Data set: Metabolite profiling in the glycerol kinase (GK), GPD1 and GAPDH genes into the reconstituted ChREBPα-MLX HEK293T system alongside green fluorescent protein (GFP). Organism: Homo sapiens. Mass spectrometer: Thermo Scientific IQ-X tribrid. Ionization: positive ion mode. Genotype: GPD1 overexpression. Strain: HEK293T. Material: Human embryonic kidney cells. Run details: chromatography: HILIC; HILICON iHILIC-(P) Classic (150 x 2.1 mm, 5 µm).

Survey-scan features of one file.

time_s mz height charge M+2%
905 748.778 5.1e4 - -
905 874.662 5.0e4 - -
905 184.913 4.8e4 - -
905 626.751 4.7e4 - -
905 916.743 4.1e4 - -
905 564.777 3.7e4 - -
907 534.762 3.8e5 - -
907 600.734 3.7e5 - -
907 456.814 2.7e5 - -
907 434.832 2.4e5 - -
907 228.910 2.0e5 - -
907 684.716 1.8e5 - -
907 662.734 1.5e5 - -
907 496.832 1.5e5 - -
907 640.726 1.4e5 - -
907 518.814 1.3e5 - -
907 640.753 1.1e5 - -
907 722.673 1.1e5 - -
907 746.717 1.1e5 - -
907 558.832 1.0e5 - -
907 724.735 9.5e4 - -
907 830.699 8.6e4 - -
907 602.733 8.6e4 - -
907 346.852 8.6e4 - -
907 580.815 8.0e4 - -
907 536.760 7.8e4 - -
907 790.681 7.3e4 - -
907 786.735 7.1e4 - -
907 784.673 6.9e4 - -
907 680.770 6.8e4 - -
907 656.700 6.5e4 - -
907 846.673 6.3e4 - -
907 868.655 6.2e4 - -
907 828.637 5.0e4 - -
907 806.656 4.9e4 - -
907 802.709 4.0e4 - -
907 580.751 3.9e4 - -
907 642.725 3.7e4 - -
907 890.637 3.6e4 - -
908 494.769 6.3e5 - -
908 350.849 5.8e5 - -
908 80.954 2.6e5 - -
908 616.708 2.4e5 - -
908 550.736 2.3e5 - -
908 450.805 2.3e5 - -
908 328.867 2.3e5 - -
908 122.946 1.8e5 - -
908 472.787 1.7e5 - -
908 578.752 1.6e5 - -
908 594.726 1.5e5 - -
908 496.768 1.4e5 - -
908 700.690 1.3e5 - -
908 678.708 1.2e5 - -
908 556.770 1.1e5 - -
908 144.933 1.1e5 - -
908 534.788 1.1e5 - -
908 618.770 1.1e5 - -
908 596.788 9.2e4 - -
908 412.849 9.1e4 - -
908 284.877 8.3e4 - -
908 718.727 8.2e4 - -
908 702.753 8.0e4 - -
908 738.646 7.9e4 - -
908 762.691 7.9e4 - -
908 352.847 7.5e4 - -
908 740.709 6.9e4 - -
908 552.734 6.8e4 - -
908 618.706 6.5e4 - -
908 78.957 5.9e4 - -
908 144.936 5.0e4 - -
908 348.870 3.8e4 - -
908 596.725 3.7e4 - -
910 444.772 5.6e5 - -
910 510.743 5.0e5 - -
910 366.823 4.8e5 - -
910 240.887 2.9e5 - -
910 244.884 2.0e5 - -
910 488.761 1.8e5 - -
910 566.710 1.7e5 - -
910 632.682 1.6e5 - -
910 512.742 1.6e5 - -
910 446.770 1.5e5 - -
910 512.806 1.4e5 - -
910 574.807 1.2e5 - -
910 610.700 1.1e5 - -
910 694.682 1.1e5 - -
910 550.762 1.1e5 - -
910 428.824 1.1e5 - -
910 368.821 9.8e4 - -
910 612.762 9.6e4 - -
910 656.727 9.5e4 - -
910 572.744 9.1e4 - -
910 634.744 8.9e4 - -
910 716.664 8.8e4 - -
910 732.639 8.4e4 - -
910 672.701 8.0e4 - -
910 734.701 7.4e4 - -
910 696.744 7.0e4 - -
910 712.718 6.8e4 - -
910 756.682 6.8e4 - -
910 634.681 6.5e4 - -
910 778.666 6.3e4 - -
910 490.760 6.2e4 - -
910 568.708 6.1e4 - -
910 794.638 5.1e4 - -
910 474.786 5.0e4 - -
910 452.803 4.9e4 - -
910 672.674 4.8e4 - -
910 816.621 4.8e4 - -
910 242.885 4.0e4 - -
910 552.761 3.9e4 - -
910 900.604 3.6e4 - -
911 404.779 6.5e5 - -
911 526.717 3.4e5 - -
911 460.746 3.3e5 - -
911 466.779 2.0e5 - -
911 344.841 1.9e5 - -
911 406.777 1.9e5 - -
911 504.735 1.8e5 - -
911 528.780 1.5e5 - -
911 384.795 1.2e5 - -
911 528.716 1.2e5 - -
911 462.744 1.1e5 - -
911 590.780 1.1e5 - -
911 648.656 1.1e5 - -
911 626.674 1.1e5 - -
911 628.736 9.3e4 - -
911 582.684 8.7e4 - -
911 566.736 8.6e4 - -
911 750.674 7.8e4 - -
911 710.656 7.6e4 - -
911 164.898 7.2e4 - -
911 650.718 6.8e4 - -
911 79.990 6.7e4 - -
911 588.718 6.6e4 - -
911 726.630 6.5e4 - -
911 688.674 6.3e4 - -
911 506.734 5.8e4 - -
911 748.612 5.7e4 - -
911 346.839 5.3e4 - -
911 772.656 5.3e4 - -
911 788.630 5.2e4 - -
911 286.837 5.1e4 - -
911 468.778 4.6e4 - -
911 650.654 4.6e4 - -
911 592.779 4.4e4 - -
911 584.682 4.3e4 - -
911 630.735 4.2e4 - -
911 446.796 4.1e4 - -
911 850.630 4.1e4 - -
911 628.672 3.8e4 - -
913 260.858 4.9e5 - -
913 382.797 4.5e5 - -
913 420.753 4.2e5 - -
913 542.691 2.5e5 - -
913 360.815 2.0e5 - -
913 476.719 1.8e5 - -
913 482.753 1.5e5 - -
913 520.709 1.5e5 - -
913 422.751 1.4e5 - -
913 544.754 1.4e5 - -
913 262.856 1.2e5 - -
913 444.798 1.1e5 - -
913 606.754 1.1e5 - -
913 644.710 1.0e5 - -
913 544.690 9.8e4 - -
913 160.908 8.8e4 - -
913 766.648 8.1e4 - -
913 642.647 8.0e4 - -
913 666.692 7.5e4 - -
913 664.630 7.4e4 - -
913 302.811 7.0e4 - -
913 728.692 6.7e4 - -
913 604.692 6.2e4 - -
913 704.648 6.2e4 - -
913 176.866 5.7e4 - -
913 742.604 5.5e4 - -
913 256.861 5.4e4 - -
913 546.752 5.3e4 - -
913 220.865 5.0e4 - -
913 768.647 4.7e4 - -
913 160.912 4.5e4 - -
913 866.604 4.4e4 - -
913 764.586 4.4e4 - -
913 140.918 4.3e4 - -
913 644.646 4.1e4 - -
913 322.858 3.9e4 - -
913 680.603 3.9e4 - -
913 598.658 3.9e4 - -
913 804.604 3.8e4 - -
913 666.628 3.8e4 - -
915 398.771 2.8e5 - -
915 138.920 2.5e5 - -
915 436.727 1.9e5 - -
915 558.665 1.3e5 - -
915 460.771 1.3e5 - -
915 622.728 1.1e5 - -
915 560.728 1.0e5 - -
915 498.727 1.0e5 - -
915 400.769 9.7e4 - -
